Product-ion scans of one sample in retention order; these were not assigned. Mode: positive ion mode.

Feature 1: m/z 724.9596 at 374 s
85.0990 : 6%, 87.0427 : 10%, 89.0582 : 27%
117.0890 : 3%, 121.0637 : 8%, 124.0781 : 3%
127.1459 : 2%, 131.0676 : 5%, 133.0838 : 32%
144.0744 : 3%, 147.0786 : 2%, 155.0965 : 4%
165.0884 : 4%, 175.0937 : 5%, 177.1104 : 24%
199.1250 : 8%, 221.1363 : 13%, 243.1502 : 9%
247.2044 : 14%, 248.2060 : 3%, 265.1628 : 9%
273.2216 : 2%, 291.2293 : 15%, 309.1899 : 3%
335.2573 : 4%, 451.2297 : 3%, 495.2557 : 3%
713.9681 : 12%, 714.4731 : 10%, 714.9798 : 4%
716.4500 : 9%, 716.9460 : 8%, 717.4487 : 4%
722.4814 : 55%, 722.9838 : 50%, 724.9581 : 100%

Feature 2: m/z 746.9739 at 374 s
85.0992 : 7%, 87.0419 : 6%, 89.0579 : 34%
117.0892 : 7%, 121.0629 : 13%, 127.1462 : 6%
131.0681 : 5%, 133.0838 : 39%, 147.0771 : 6%
155.0979 : 5%, 165.0887 : 6%, 166.0880 : 5%
177.1100 : 20%, 199.1241 : 9%, 221.1357 : 9%
227.2001 : 8%, 243.1491 : 7%, 247.2041 : 23%
248.2073 : 4%, 265.1642 : 9%, 291.2297 : 20%
292.2332 : 4%, 309.1896 : 3%, 331.1694 : 3%
335.2592 : 6%, 407.2001 : 4%, 451.2298 : 6%
495.2522 : 4%, 735.9791 : 13%, 736.4807 : 12%
736.9857 : 4%, 738.4540 : 6%, 738.9636 : 6%
744.4948 : 72%, 744.9968 : 55%, 746.9713 : 100%

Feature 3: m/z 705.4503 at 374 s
85.0998 : 8%, 87.0420 : 9%, 89.0578 : 36%
121.0632 : 9%, 124.0794 : 5%, 127.1462 : 6%
131.0669 : 6%, 133.0840 : 49%, 144.0755 : 9%
147.0786 : 4%, 155.1000 : 7%, 165.0897 : 8%
175.0944 : 6%, 177.1100 : 35%, 188.1013 : 4%
199.1240 : 13%, 221.1371 : 23%, 227.1969 : 4%
243.1504 : 14%, 247.2023 : 16%, 265.1638 : 13%
287.1778 : 5%, 291.2311 : 18%, 292.2359 : 5%
309.1925 : 5%, 335.2593 : 5%, 363.1754 : 4%
407.2039 : 6%, 451.2239 : 7%, 495.2560 : 6%
642.3851 : 6%, 694.4331 : 19%, 694.9370 : 10%
702.4990 : 4%, 702.9454 : 100%, 703.4487 : 85%

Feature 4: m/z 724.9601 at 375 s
85.0993 : 3%, 87.0420 : 6%, 89.0583 : 22%
121.0628 : 6%, 124.0797 : 3%, 127.1468 : 4%
131.0684 : 4%, 133.0842 : 31%, 144.0762 : 3%
155.0973 : 5%, 165.0907 : 3%, 175.0953 : 3%
177.1102 : 21%, 199.1237 : 7%, 219.1210 : 3%
221.1368 : 14%, 243.1494 : 6%, 247.2055 : 11%
265.1616 : 5%, 287.1742 : 3%, 291.2307 : 14%
292.2344 : 4%, 309.1896 : 3%, 335.2579 : 4%
353.2150 : 3%, 407.2063 : 3%, 451.2269 : 4%
713.9716 : 13%, 714.4724 : 10%, 714.9692 : 5%
716.4454 : 9%, 716.9451 : 7%, 717.4518 : 5%
722.4836 : 64%, 722.9830 : 51%, 724.9603 : 100%

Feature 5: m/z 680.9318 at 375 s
85.0980 : 14%, 87.0424 : 10%, 89.0583 : 60%
121.0634 : 19%, 124.0791 : 7%, 127.1458 : 5%
131.0683 : 10%, 133.0836 : 67%, 144.0751 : 6%
146.0920 : 5%, 147.0781 : 5%, 155.0986 : 6%
165.0884 : 6%, 175.0938 : 8%, 177.1103 : 38%
199.1221 : 9%, 209.1151 : 5%, 221.1364 : 19%
227.1977 : 8%, 243.1473 : 7%, 247.2041 : 25%
248.2089 : 6%, 265.1628 : 12%, 291.2301 : 29%
309.1902 : 6%, 335.2582 : 5%, 407.2022 : 6%
451.2257 : 9%, 669.9445 : 19%, 670.4404 : 13%
670.9493 : 6%, 672.4228 : 11%, 672.9210 : 16%
678.4542 : 55%, 678.9567 : 43%, 680.9332 : 100%

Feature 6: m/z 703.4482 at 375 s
80.0532 : 6%, 85.0999 : 8%, 87.0423 : 14%
89.0578 : 56%, 117.0891 : 7%, 121.0628 : 17%
124.0802 : 7%, 127.1451 : 5%, 131.0689 : 6%
133.0844 : 70%, 144.0743 : 9%, 147.0792 : 13%
165.0879 : 6%, 166.0917 : 8%, 175.0962 : 5%
177.1104 : 42%, 199.1227 : 12%, 221.1371 : 25%
227.1996 : 31%, 243.1520 : 6%, 247.2040 : 28%
248.2083 : 5%, 265.1615 : 10%, 291.2292 : 23%
407.2057 : 6%, 451.2286 : 10%, 495.2589 : 6%
691.9540 : 15%, 692.4542 : 13%, 692.9531 : 6%
694.4346 : 14%, 694.9358 : 13%, 700.4678 : 72%
700.9693 : 63%, 701.4736 : 28%, 703.4474 : 100%

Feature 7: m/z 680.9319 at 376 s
85.0989 : 7%, 87.0418 : 6%, 89.0581 : 22%
117.0888 : 5%, 121.0630 : 7%, 124.0794 : 3%
127.1451 : 4%, 131.0674 : 6%, 133.0838 : 35%
144.0760 : 4%, 155.0982 : 4%, 165.0888 : 6%
175.0938 : 6%, 177.1106 : 25%, 199.1212 : 4%
209.1154 : 4%, 221.1366 : 12%, 243.1508 : 8%
247.2035 : 13%, 248.2065 : 3%, 265.1636 : 8%
291.2305 : 16%, 292.2324 : 3%, 309.1892 : 3%
335.2527 : 5%, 407.2067 : 3%, 451.2307 : 4%
495.2571 : 3%, 669.9420 : 14%, 670.4418 : 10%
670.9442 : 6%, 672.4189 : 14%, 672.9244 : 13%
678.4559 : 53%, 678.9557 : 38%, 680.9331 : 100%

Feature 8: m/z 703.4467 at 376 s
85.0995 : 11%, 87.0420 : 13%, 89.0582 : 45%
117.0883 : 6%, 121.0624 : 13%, 124.0793 : 6%
131.0678 : 10%, 133.0847 : 50%, 144.0744 : 7%
147.0772 : 6%, 165.0908 : 6%, 177.1105 : 30%
199.1264 : 5%, 221.1370 : 21%, 227.1991 : 30%
243.1507 : 8%, 247.2029 : 21%, 248.2064 : 6%
265.1644 : 12%, 291.2296 : 21%, 292.2344 : 6%
309.1905 : 5%, 335.2572 : 6%, 407.2025 : 11%
451.2269 : 7%, 495.2584 : 6%, 691.9556 : 16%
692.4534 : 20%, 692.9575 : 10%, 694.4364 : 14%
694.9267 : 10%, 695.4343 : 5%, 700.4686 : 56%
700.9700 : 59%, 701.4737 : 25%, 703.4480 : 100%

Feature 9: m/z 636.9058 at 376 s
85.0994 : 9%, 87.0420 : 12%, 89.0579 : 44%
117.0889 : 6%, 121.0634 : 22%, 124.0810 : 6%
127.1455 : 5%, 131.0667 : 5%, 133.0839 : 61%
134.0891 : 5%, 144.0767 : 6%, 155.0973 : 9%
165.0912 : 13%, 175.0951 : 5%, 177.1118 : 31%
199.1239 : 16%, 209.1131 : 5%, 221.1359 : 23%
227.1983 : 5%, 243.1494 : 10%, 247.2037 : 23%
265.1626 : 8%, 291.2311 : 19%, 292.2321 : 7%
330.7407 : 5%, 407.2035 : 7%, 495.2526 : 6%
625.9098 : 15%, 626.4177 : 16%, 626.9200 : 5%
628.3936 : 17%, 628.8981 : 13%, 629.3903 : 6%
634.4272 : 34%, 634.9313 : 23%, 636.9045 : 100%

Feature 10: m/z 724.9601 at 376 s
85.0998 : 5%, 87.0419 : 10%, 89.0580 : 30%
121.0622 : 10%, 131.0692 : 6%, 133.0846 : 32%
147.0773 : 4%, 149.0941 : 4%, 155.0991 : 3%
165.0894 : 5%, 166.0900 : 3%, 177.1106 : 27%
199.1250 : 6%, 221.1370 : 10%, 243.1497 : 4%
247.2039 : 15%, 248.2052 : 3%, 265.1618 : 7%
287.1734 : 3%, 291.2298 : 16%, 292.2336 : 5%
335.2570 : 7%, 397.2376 : 3%, 407.2014 : 5%
451.2280 : 4%, 495.2596 : 6%, 713.9680 : 15%
714.4661 : 8%, 714.9750 : 4%, 716.4471 : 10%
716.9456 : 7%, 717.4549 : 4%, 721.4278 : 4%
722.4832 : 69%, 722.9842 : 44%, 724.9589 : 100%

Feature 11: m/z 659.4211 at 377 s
85.0993 : 9%, 87.0433 : 16%, 89.0579 : 61%
117.0895 : 7%, 121.0631 : 17%, 127.1458 : 8%
131.0695 : 14%, 133.0831 : 73%, 144.0739 : 6%
165.0882 : 14%, 166.0880 : 6%, 175.0951 : 8%
177.1107 : 48%, 199.1233 : 12%, 221.1370 : 22%
227.1985 : 55%, 228.2010 : 10%, 243.1510 : 9%
247.2032 : 20%, 254.1412 : 7%, 265.1601 : 12%
273.2188 : 6%, 291.2286 : 24%, 335.2571 : 6%
407.2032 : 7%, 451.2311 : 11%, 647.9285 : 27%
648.4305 : 20%, 648.9318 : 10%, 650.4054 : 22%
650.9106 : 12%, 651.4081 : 6%, 656.4395 : 63%
656.9469 : 40%, 657.4456 : 22%, 659.4204 : 100%

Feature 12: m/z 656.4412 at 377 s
85.0997 : 9%, 87.0413 : 10%, 89.0582 : 38%
103.0361 : 5%, 121.0637 : 10%, 127.1449 : 5%
131.0688 : 5%, 133.0835 : 36%, 144.0750 : 10%
147.0771 : 13%, 165.0904 : 5%, 177.1101 : 25%
221.1361 : 11%, 227.1986 : 68%, 228.2018 : 9%
247.2050 : 27%, 254.1410 : 6%, 265.1632 : 5%
276.1561 : 4%, 291.2273 : 19%, 309.1912 : 6%
330.7359 : 7%, 374.7663 : 4%, 407.1987 : 6%
451.2359 : 6%, 495.2598 : 8%, 641.4501 : 6%
647.9279 : 26%, 648.4305 : 25%, 648.9324 : 7%
650.4041 : 20%, 650.9079 : 12%, 654.3936 : 4%
656.4415 : 100%

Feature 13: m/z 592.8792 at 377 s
85.0993 : 19%, 87.0427 : 22%, 89.0581 : 78%
102.0656 : 13%, 113.0567 : 8%, 121.0630 : 29%
127.1462 : 16%, 131.0690 : 15%, 133.0843 : 99%
146.0925 : 8%, 147.0779 : 11%, 149.0928 : 11%
155.0952 : 16%, 165.0880 : 17%, 177.1102 : 61%
199.1292 : 12%, 221.1376 : 25%, 227.1986 : 18%
243.1475 : 9%, 247.2035 : 27%, 254.1415 : 9%
273.2242 : 8%, 291.2277 : 28%, 333.2134 : 8%
451.2313 : 10%, 519.3151 : 8%, 521.7934 : 10%
581.8916 : 20%, 582.3948 : 22%, 582.8884 : 13%
584.3668 : 22%, 584.8702 : 19%, 585.3699 : 8%
590.4013 : 22%, 590.9011 : 19%, 592.8813 : 100%

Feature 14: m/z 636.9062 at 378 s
85.0996 : 9%, 87.0426 : 7%, 89.0579 : 28%
103.0378 : 5%, 121.0624 : 7%, 124.0803 : 4%
127.1454 : 5%, 133.0842 : 36%, 146.0922 : 5%
155.0969 : 9%, 165.0879 : 7%, 166.0898 : 4%
175.0938 : 5%, 177.1102 : 28%, 199.1245 : 7%
221.1375 : 15%, 227.2011 : 4%, 243.1514 : 9%
247.2034 : 14%, 248.2059 : 4%, 265.1632 : 8%
291.2298 : 16%, 292.2329 : 5%, 333.2138 : 4%
407.2044 : 4%, 562.8400 : 4%, 625.9154 : 17%
626.4214 : 13%, 626.9191 : 6%, 628.3939 : 19%
628.8926 : 14%, 629.3925 : 5%, 633.3825 : 4%
634.4279 : 38%, 634.9301 : 30%, 636.9066 : 100%

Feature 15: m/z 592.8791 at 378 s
80.0521 : 7%, 85.1002 : 16%, 87.0428 : 9%
89.0582 : 56%, 103.0372 : 10%, 121.0632 : 18%
124.0790 : 7%, 127.1461 : 10%, 131.0692 : 7%
133.0835 : 78%, 144.0741 : 8%, 147.0766 : 12%
149.0923 : 7%, 155.0996 : 9%, 165.0892 : 20%
177.1107 : 63%, 199.1236 : 14%, 221.1389 : 21%
227.2010 : 11%, 232.1270 : 10%, 243.1516 : 7%
247.2051 : 26%, 254.1448 : 8%, 291.2297 : 28%
521.3030 : 12%, 521.7996 : 7%, 581.8911 : 27%
582.3983 : 19%, 582.8930 : 8%, 584.3638 : 31%
584.8703 : 20%, 585.3728 : 7%, 589.3599 : 7%
590.4064 : 28%, 590.9080 : 29%, 592.8787 : 100%

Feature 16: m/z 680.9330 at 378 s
85.1003 : 7%, 87.0419 : 10%, 89.0580 : 32%
121.0623 : 13%, 124.0796 : 5%, 127.1465 : 4%
133.0841 : 39%, 134.0854 : 4%, 144.0771 : 8%
147.0798 : 4%, 149.0932 : 6%, 155.0984 : 6%
165.0893 : 5%, 171.1361 : 8%, 175.0943 : 5%
177.1099 : 27%, 199.1231 : 7%, 221.1380 : 11%
243.1506 : 6%, 247.2032 : 12%, 248.2083 : 5%
265.1620 : 5%, 291.2305 : 16%, 293.1169 : 5%
407.2010 : 6%, 451.2274 : 5%, 669.9388 : 14%
670.4436 : 13%, 670.9429 : 5%, 672.4147 : 13%
672.9235 : 11%, 673.4200 : 6%, 677.4028 : 6%
678.4536 : 45%, 678.9568 : 30%, 680.9338 : 100%

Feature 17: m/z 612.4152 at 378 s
85.0997 : 12%, 87.0426 : 8%, 89.0577 : 46%
102.0665 : 7%, 103.0380 : 14%, 121.0622 : 10%
124.0787 : 7%, 127.1458 : 9%, 131.0680 : 10%
133.0839 : 49%, 134.0881 : 8%, 144.0740 : 7%
147.0816 : 7%, 165.0886 : 8%, 177.1106 : 25%
188.1007 : 7%, 221.1369 : 8%, 227.1985 : 100%
228.2053 : 7%, 247.2033 : 24%, 254.1406 : 9%
291.2296 : 14%, 292.2337 : 7%, 407.1964 : 7%
451.2283 : 15%, 495.2514 : 7%, 540.8339 : 8%
541.3369 : 8%, 543.3068 : 7%, 597.4180 : 13%
603.9017 : 42%, 604.3995 : 22%, 604.9068 : 9%
606.3807 : 25%, 606.8774 : 22%, 612.4144 : 67%

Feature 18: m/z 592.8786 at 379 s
85.0993 : 17%, 87.0429 : 10%, 89.0583 : 52%
121.0634 : 17%, 124.0797 : 8%, 127.1451 : 9%
131.0688 : 11%, 133.0836 : 62%, 147.0778 : 7%
155.1000 : 6%, 165.0877 : 14%, 166.0887 : 6%
177.1105 : 39%, 199.1234 : 14%, 221.1369 : 23%
232.1275 : 6%, 243.1513 : 13%, 247.2040 : 18%
265.1602 : 8%, 291.2292 : 18%, 311.2018 : 10%
451.2318 : 6%, 518.8189 : 11%, 519.3221 : 9%
521.2960 : 9%, 521.7925 : 7%, 581.8883 : 18%
582.3877 : 20%, 582.8944 : 6%, 584.3663 : 26%
584.8651 : 26%, 585.3634 : 9%, 590.4008 : 30%
590.9041 : 27%, 591.3503 : 6%, 592.8800 : 100%

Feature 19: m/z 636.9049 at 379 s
85.0994 : 10%, 87.0416 : 5%, 89.0580 : 30%
103.0360 : 6%, 117.0879 : 5%, 121.0630 : 15%
124.0796 : 6%, 127.1449 : 5%, 131.0681 : 7%
133.0839 : 46%, 165.0879 : 11%, 166.0887 : 5%
177.1100 : 31%, 199.1256 : 5%, 209.1152 : 6%
221.1368 : 14%, 227.2015 : 5%, 232.1276 : 6%
247.2042 : 19%, 265.1619 : 8%, 291.2289 : 25%
333.2141 : 5%, 407.1955 : 8%, 563.3442 : 6%
565.3209 : 5%, 625.9150 : 18%, 626.4141 : 15%
626.9190 : 10%, 628.3919 : 23%, 628.8937 : 12%
629.3999 : 6%, 633.3831 : 9%, 634.4312 : 45%
634.9315 : 35%, 635.3882 : 6%, 636.9072 : 100%

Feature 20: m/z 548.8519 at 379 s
85.0993 : 47%, 87.0413 : 19%, 89.0581 : 77%
121.0627 : 33%, 124.0797 : 15%, 127.1452 : 22%
133.0836 : 100%, 147.0785 : 13%, 155.0963 : 20%
165.0900 : 34%, 166.0909 : 13%, 177.1098 : 67%
188.1019 : 17%, 199.1217 : 21%, 210.1168 : 27%
221.1349 : 33%, 227.1982 : 26%, 232.1245 : 16%
247.2028 : 42%, 254.1454 : 14%, 265.1650 : 18%
289.1887 : 18%, 291.2267 : 34%, 407.2050 : 13%
451.2300 : 21%, 474.7960 : 14%, 477.2669 : 13%
477.7702 : 12%, 537.8637 : 35%, 538.3643 : 26%
540.3378 : 50%, 540.8412 : 20%, 541.3380 : 13%
546.3773 : 23%, 546.8755 : 18%, 548.8526 : 85%

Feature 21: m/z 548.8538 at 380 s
85.0993 : 29%, 87.0422 : 12%, 89.0584 : 73%
121.0629 : 34%, 127.1442 : 22%, 131.0683 : 14%
133.0840 : 100%, 144.0734 : 14%, 155.0997 : 12%
165.0879 : 38%, 166.0879 : 17%, 177.1111 : 37%
210.1145 : 12%, 221.1369 : 31%, 227.1977 : 13%
247.2036 : 28%, 273.2182 : 13%, 276.1544 : 21%
291.2307 : 38%, 311.2004 : 14%, 333.2194 : 22%
355.2295 : 13%, 407.2001 : 12%, 451.2331 : 12%
474.7914 : 16%, 477.2697 : 12%, 477.7720 : 14%
495.2498 : 14%, 537.8549 : 27%, 538.3644 : 15%
539.2814 : 12%, 540.3397 : 53%, 540.8411 : 23%
546.3815 : 24%, 546.8732 : 21%, 548.8516 : 84%

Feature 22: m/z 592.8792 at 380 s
85.0994 : 11%, 87.0424 : 9%, 89.0575 : 41%
90.0612 : 6%, 121.0625 : 21%, 127.1457 : 9%
133.0840 : 59%, 144.0762 : 9%, 147.0789 : 8%
165.0884 : 10%, 166.0881 : 14%, 175.0936 : 7%
177.1109 : 38%, 199.1244 : 13%, 209.1177 : 8%
221.1374 : 20%, 243.1549 : 8%, 247.2040 : 19%
265.1611 : 6%, 291.2298 : 22%, 292.2339 : 7%
335.2588 : 6%, 407.1986 : 11%, 451.2243 : 8%
518.8175 : 9%, 521.2930 : 13%, 521.7963 : 11%
581.8901 : 18%, 582.3950 : 13%, 584.3719 : 24%
584.8693 : 15%, 585.3684 : 9%, 590.4036 : 35%
590.9027 : 25%, 591.3625 : 6%, 592.8809 : 100%

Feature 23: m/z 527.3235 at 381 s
80.0540 : 6%, 85.0990 : 9%, 87.0425 : 5%
89.0583 : 30%, 121.0630 : 10%, 127.1463 : 4%
133.0843 : 23%, 134.0876 : 5%, 155.1008 : 5%
165.0895 : 7%, 166.0905 : 3%, 177.1105 : 13%
199.1238 : 6%, 209.1196 : 5%, 210.1175 : 4%
211.1272 : 13%, 221.1387 : 9%, 227.1996 : 35%
228.2019 : 7%, 232.1290 : 3%, 243.1503 : 4%
247.2030 : 9%, 291.2310 : 8%, 333.2201 : 4%
357.1822 : 5%, 381.2607 : 20%, 407.2041 : 5%
455.2606 : 7%, 455.7589 : 4%, 509.3633 : 4%
516.3513 : 3%, 518.3296 : 5%, 518.8227 : 8%
524.8571 : 4%, 525.2958 : 3%, 527.3203 : 100%

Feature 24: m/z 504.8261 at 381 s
81.0663 : 5%, 85.0997 : 15%, 89.0579 : 25%
111.1146 : 4%, 121.0633 : 15%, 124.0793 : 5%
127.1452 : 12%, 133.0841 : 33%, 135.1152 : 21%
147.0793 : 5%, 153.1256 : 78%, 154.1297 : 5%
155.1001 : 10%, 165.0872 : 17%, 171.1360 : 100%
172.1427 : 5%, 177.1113 : 15%, 188.1018 : 5%
189.1479 : 43%, 199.1232 : 5%, 232.1260 : 5%
247.2058 : 10%, 289.1941 : 7%, 291.2308 : 14%
311.2033 : 8%, 341.2658 : 15%, 359.2779 : 31%
430.7592 : 7%, 431.2699 : 5%, 433.2506 : 5%
451.2342 : 7%, 493.8397 : 11%, 496.3119 : 16%
496.8120 : 10%, 503.3104 : 5%, 504.8303 : 16%

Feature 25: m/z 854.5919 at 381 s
89.0574 : 15%, 90.0604 : 3%, 103.0371 : 10%
121.0676 : 6%, 133.0849 : 20%, 147.0791 : 5%
149.0930 : 3%, 163.1104 : 3%, 165.0899 : 6%
175.0975 : 4%, 177.1091 : 8%, 178.1122 : 7%
193.1185 : 3%, 221.1400 : 3%, 235.1229 : 4%
243.1549 : 3%, 247.2034 : 22%, 261.2208 : 7%
262.2188 : 3%, 271.1663 : 3%, 291.2292 : 29%
292.2318 : 6%, 335.2618 : 5%, 527.3214 : 6%
637.4084 : 3%, 683.4371 : 3%, 773.4323 : 3%
837.5638 : 5%, 839.5671 : 3%, 850.7789 : 3%
851.4951 : 13%, 851.5402 : 18%, 852.4943 : 9%
852.5464 : 12%, 853.0700 : 4%, 854.5831 : 100%

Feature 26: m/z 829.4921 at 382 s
89.0582 : 2%, 103.0375 : 1%, 105.0417 : 1%
131.0663 : 1%, 133.0812 : 1%, 144.0750 : 2%
147.0634 : 1%, 154.9984 : 1%, 177.1088 : 1%
192.0931 : 1%, 209.1168 : 1%, 214.1160 : 1%
247.2057 : 1%, 261.1296 : 1%, 305.2438 : 1%
336.2557 : 1%, 339.7216 : 1%, 375.1977 : 1%
477.2270 : 1%, 564.3110 : 1%, 602.5940 : 1%
685.3782 : 2%, 741.4159 : 1%, 743.3765 : 3%
771.4847 : 5%, 772.4845 : 3%, 801.0026 : 1%
808.5052 : 1%, 810.3856 : 1%, 825.4476 : 1%
825.5453 : 10%, 826.0400 : 1%, 826.5396 : 4%
827.0175 : 1%, 827.5059 : 2%, 829.4916 : 100%

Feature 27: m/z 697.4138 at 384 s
85.0994 : 1%, 87.0424 : 2%, 89.0575 : 4%
90.0621 : 1%, 103.0373 : 1%, 131.0661 : 1%
133.0841 : 2%, 161.1155 : 1%, 177.1092 : 2%
188.0964 : 1%, 210.1177 : 1%, 221.1308 : 1%
254.1480 : 1%, 289.1840 : 1%, 291.2318 : 1%
301.1236 : 1%, 315.1689 : 1%, 320.6919 : 1%
335.2601 : 1%, 338.1923 : 1%, 415.2702 : 1%
433.2041 : 1%, 611.3057 : 2%, 612.3174 : 1%
628.8820 : 1%, 639.4053 : 8%, 640.4122 : 2%
641.4111 : 1%, 677.4375 : 1%, 690.0620 : 1%
693.4570 : 2%, 694.4586 : 5%, 694.7668 : 1%
694.9504 : 1%, 695.4571 : 3%, 697.4159 : 100%

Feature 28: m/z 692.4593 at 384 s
85.0996 : 5%, 87.0422 : 11%, 89.0581 : 9%
102.0640 : 2%, 103.0371 : 19%, 121.0653 : 4%
131.0696 : 4%, 133.0821 : 9%, 147.0662 : 4%
149.1056 : 2%, 165.0894 : 5%, 175.0943 : 2%
177.1085 : 3%, 191.0962 : 3%, 207.1241 : 3%
211.1257 : 3%, 221.1355 : 2%, 247.2042 : 12%
248.2068 : 3%, 252.1480 : 2%, 255.1596 : 2%
291.2295 : 15%, 292.2296 : 6%, 305.2435 : 2%
345.1550 : 2%, 433.2173 : 3%, 549.2909 : 2%
611.3062 : 3%, 639.4108 : 7%, 675.4395 : 7%
688.9467 : 4%, 689.4249 : 3%, 689.9225 : 2%
690.4100 : 15%, 690.9180 : 12%, 692.4577 : 100%

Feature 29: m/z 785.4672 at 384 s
87.0424 : 3%, 89.0567 : 1%, 95.0812 : 1%
103.0396 : 4%, 121.0884 : 1%, 131.0675 : 2%
133.0846 : 5%, 147.0785 : 1%, 163.0900 : 1%
177.1072 : 1%, 189.1300 : 1%, 221.1429 : 2%
247.2038 : 2%, 248.2095 : 1%, 271.1508 : 1%
317.2012 : 1%, 433.2062 : 1%, 641.3466 : 1%
699.3611 : 1%, 700.3605 : 1%, 713.3663 : 1%
727.4607 : 6%, 728.4688 : 4%, 754.6922 : 1%
764.4863 : 1%, 765.5141 : 1%, 781.3929 : 1%
781.5215 : 10%, 781.9924 : 1%, 782.4238 : 1%
782.5321 : 7%, 782.9885 : 3%, 783.3841 : 2%
783.5078 : 3%, 783.9581 : 1%, 785.4672 : 100%

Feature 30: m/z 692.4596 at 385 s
87.0418 : 6%, 89.0585 : 10%, 103.0365 : 21%
119.0800 : 2%, 121.0607 : 4%, 133.0839 : 14%
147.0661 : 3%, 163.0932 : 2%, 165.0879 : 4%
175.0937 : 2%, 177.1108 : 4%, 189.1257 : 3%
191.0889 : 2%, 211.1257 : 2%, 219.1211 : 2%
221.1367 : 5%, 235.1192 : 5%, 243.1506 : 4%
247.2026 : 19%, 248.2053 : 3%, 273.2184 : 2%
279.1598 : 3%, 287.1775 : 3%, 291.2313 : 13%
292.2358 : 4%, 433.2073 : 2%, 549.2935 : 2%
553.3035 : 2%, 639.4120 : 5%, 675.4255 : 6%
676.4321 : 2%, 688.9476 : 3%, 689.4352 : 3%
690.4232 : 17%, 690.9224 : 11%, 692.4572 : 100%

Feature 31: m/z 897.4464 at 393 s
107.0801 : 5%, 133.0852 : 5%, 153.0949 : 4%
172.1192 : 7%, 173.1307 : 5%, 199.1443 : 6%
247.2016 : 5%, 265.1722 : 5%, 475.3138 : 4%
477.3028 : 8%, 527.3123 : 6%, 537.3169 : 4%
538.3351 : 4%, 595.3649 : 4%, 597.3417 : 14%
598.3479 : 5%, 655.4054 : 5%, 657.3536 : 5%
715.4027 : 6%, 717.3678 : 11%, 775.4194 : 8%
777.4058 : 11%, 835.4420 : 5%, 836.4681 : 4%
837.4205 : 15%, 838.4278 : 5%, 839.4305 : 4%
890.7478 : 5%, 892.5665 : 6%, 894.4629 : 5%
894.5306 : 5%, 894.5615 : 7%, 895.4700 : 52%
895.5737 : 7%, 895.6354 : 4%, 897.4512 : 100%

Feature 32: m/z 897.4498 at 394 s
119.0832 : 5%, 121.0994 : 4%, 133.0810 : 6%
158.1362 : 4%, 159.1137 : 5%, 161.1353 : 4%
171.1145 : 4%, 183.1139 : 4%, 195.1184 : 4%
197.1325 : 4%, 213.1656 : 6%, 265.1917 : 4%
396.3218 : 3%, 424.9550 : 4%, 438.2152 : 5%
591.3782 : 3%, 597.3640 : 3%, 655.3751 : 5%
657.3587 : 11%, 658.3701 : 7%, 670.8880 : 4%
695.9062 : 4%, 715.4071 : 7%, 717.3741 : 4%
718.3963 : 5%, 777.4231 : 4%, 779.4476 : 3%
835.4396 : 5%, 837.4241 : 9%, 838.4305 : 9%
893.5041 : 7%, 894.0375 : 10%, 894.4824 : 6%
894.5274 : 8%, 895.4682 : 59%, 897.4540 : 100%

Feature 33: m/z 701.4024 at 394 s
89.0575 : 11%, 99.0734 : 4%, 127.1431 : 4%
133.0828 : 5%, 143.0869 : 9%, 157.1212 : 8%
158.1205 : 4%, 175.1138 : 6%, 182.1616 : 4%
183.0756 : 4%, 200.1271 : 7%, 209.1008 : 4%
221.1340 : 5%, 239.1542 : 4%, 247.1959 : 4%
252.1770 : 4%, 315.1022 : 22%, 315.1765 : 5%
320.6954 : 4%, 409.2966 : 8%, 410.2985 : 4%
525.2763 : 4%, 555.3513 : 10%, 586.8654 : 5%
622.8668 : 4%, 653.8829 : 4%, 683.3872 : 4%
697.0947 : 4%, 697.4332 : 12%, 697.9188 : 13%
698.4250 : 25%, 698.9263 : 7%, 699.3503 : 5%
699.3951 : 7%, 699.4675 : 12%, 701.4113 : 100%

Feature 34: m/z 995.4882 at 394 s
109.0673 : 10%, 117.0700 : 13%, 135.1153 : 6%
137.1297 : 8%, 144.0882 : 7%, 171.0130 : 6%
201.1630 : 7%, 245.1325 : 7%, 263.1657 : 10%
308.8206 : 7%, 323.1887 : 7%, 365.2709 : 7%
373.7943 : 10%, 491.3336 : 6%, 503.2480 : 7%
576.3475 : 8%, 597.2935 : 6%, 610.0106 : 7%
635.3444 : 11%, 695.3818 : 12%, 696.3983 : 7%
701.3937 : 8%, 702.4135 : 8%, 755.4117 : 12%
799.5430 : 6%, 810.8794 : 6%, 811.5106 : 8%
815.4155 : 9%, 875.4521 : 9%, 897.6208 : 16%
935.4081 : 7%, 935.4688 : 15%, 977.6866 : 7%
992.5282 : 19%, 993.6038 : 10%, 995.4879 : 100%

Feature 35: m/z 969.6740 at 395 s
79.0554 : 3%, 81.0665 : 3%, 117.0875 : 4%
131.0789 : 3%, 133.0849 : 8%, 149.0941 : 4%
202.1399 : 3%, 275.1893 : 3%, 291.2317 : 3%
349.2648 : 3%, 409.2124 : 4%, 434.3073 : 4%
449.2483 : 3%, 451.3567 : 3%, 487.2958 : 3%
526.3330 : 3%, 537.9296 : 3%, 605.9894 : 4%
609.3763 : 3%, 657.3616 : 3%, 670.9219 : 4%
849.4133 : 4%, 860.0374 : 4%, 892.6541 : 3%
910.4533 : 4%, 940.8443 : 4%, 952.9736 : 4%
955.1167 : 3%, 965.7360 : 11%, 966.5280 : 4%
966.5656 : 4%, 966.7298 : 7%, 967.3416 : 4%
967.4707 : 21%, 968.1624 : 3%, 969.6762 : 100%

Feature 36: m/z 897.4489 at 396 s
89.0576 : 4%, 123.1140 : 5%, 126.0934 : 5%
139.1089 : 4%, 143.0768 : 4%, 171.1145 : 6%
177.1057 : 5%, 185.1313 : 4%, 221.1342 : 4%
226.1702 : 5%, 243.1707 : 4%, 265.1886 : 4%
335.2759 : 7%, 451.2285 : 5%, 535.3380 : 7%
537.3037 : 5%, 595.3649 : 4%, 596.3616 : 5%
597.3438 : 9%, 657.3660 : 10%, 658.3543 : 4%
717.3712 : 8%, 717.4044 : 6%, 719.4029 : 4%
775.4259 : 5%, 777.4097 : 11%, 778.4072 : 5%
835.4376 : 7%, 837.4288 : 24%, 838.4163 : 8%
868.5744 : 4%, 893.5154 : 8%, 894.5171 : 4%
895.4674 : 53%, 895.5453 : 8%, 897.4542 : 100%

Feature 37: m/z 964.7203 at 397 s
115.0502 : 13%, 117.0900 : 42%, 119.0872 : 14%
123.1177 : 13%, 133.0822 : 35%, 135.1229 : 13%
165.0762 : 15%, 175.1292 : 38%, 199.1512 : 23%
221.1499 : 17%, 233.1732 : 30%, 235.1551 : 13%
282.2393 : 13%, 291.2206 : 25%, 337.2701 : 17%
407.2985 : 19%, 523.4001 : 22%, 541.3551 : 24%
541.4557 : 13%, 554.3454 : 13%, 619.4269 : 15%
635.1840 : 13%, 661.3824 : 24%, 723.4553 : 13%
824.8660 : 13%, 841.4652 : 24%, 842.4598 : 13%
882.3669 : 13%, 901.4868 : 16%, 905.9126 : 13%
907.4514 : 19%, 957.5227 : 13%, 961.5396 : 27%
961.6112 : 69%, 962.6196 : 28%, 964.7289 : 100%

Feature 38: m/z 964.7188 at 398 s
117.0894 : 75%, 121.0951 : 24%, 131.0687 : 20%
145.0966 : 29%, 163.1032 : 20%, 211.1437 : 40%
233.1734 : 53%, 271.1648 : 20%, 291.2332 : 25%
297.2206 : 32%, 326.6650 : 26%, 329.2801 : 19%
361.2811 : 32%, 375.1989 : 20%, 379.3110 : 20%
398.3078 : 20%, 661.3779 : 39%, 721.4110 : 23%
751.5059 : 22%, 781.4418 : 20%, 842.4750 : 22%
855.4464 : 20%, 875.3096 : 20%, 877.8424 : 21%
901.4650 : 37%, 902.5576 : 22%, 903.4987 : 44%
905.4761 : 19%, 912.4835 : 24%, 936.2641 : 23%
957.2020 : 24%, 960.6218 : 32%, 961.1098 : 19%
961.6032 : 46%, 962.6159 : 61%, 964.7197 : 100%

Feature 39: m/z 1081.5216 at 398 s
155.1025 : 5%, 169.0998 : 5%, 171.1217 : 4%
173.1320 : 7%, 189.1286 : 6%, 209.0986 : 4%
225.1634 : 9%, 305.2466 : 5%, 460.3282 : 5%
609.4996 : 4%, 721.3792 : 19%, 722.4038 : 9%
755.8522 : 4%, 766.7571 : 4%, 769.4338 : 4%
781.4199 : 10%, 782.4040 : 5%, 783.4125 : 5%
783.4595 : 4%, 841.4238 : 11%, 842.4285 : 6%
859.4761 : 5%, 901.4642 : 8%, 902.4756 : 5%
903.4806 : 6%, 961.4625 : 8%, 975.7521 : 4%
977.9436 : 4%, 1021.5054 : 12%, 1022.4825 : 4%
1023.5251 : 4%, 1068.4569 : 4%, 1074.2015 : 5%
1077.5668 : 16%, 1079.6011 : 6%, 1081.5260 : 100%

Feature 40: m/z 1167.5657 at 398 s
89.0574 : 9%, 121.1006 : 7%, 126.0974 : 8%
144.0884 : 8%, 147.1138 : 8%, 149.1375 : 8%
184.1227 : 7%, 207.0947 : 9%, 224.1511 : 8%
225.1614 : 7%, 237.1609 : 7%, 335.6897 : 7%
504.3472 : 7%, 505.3023 : 7%, 607.4051 : 7%
620.3975 : 8%, 747.4064 : 11%, 766.4307 : 8%
780.7407 : 7%, 807.4258 : 10%, 860.4510 : 7%
917.5800 : 7%, 927.4850 : 10%, 987.4962 : 17%
1005.5181 : 8%, 1047.5231 : 12%, 1048.5101 : 12%
1073.7185 : 9%, 1107.5203 : 15%, 1107.5482 : 14%
1108.5615 : 8%, 1132.2913 : 7%, 1138.5718 : 7%
1164.6361 : 8%, 1165.6746 : 11%, 1167.5702 : 100%

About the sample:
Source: Homo sapiens
Mass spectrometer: maXis
Study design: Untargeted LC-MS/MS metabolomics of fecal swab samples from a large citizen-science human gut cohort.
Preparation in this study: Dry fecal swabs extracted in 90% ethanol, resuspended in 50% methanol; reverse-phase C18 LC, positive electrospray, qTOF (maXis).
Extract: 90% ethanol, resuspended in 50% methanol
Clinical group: unhealthy (not otherwise specified)
Material: feces
Study: AmericanGut3K dataset
Repository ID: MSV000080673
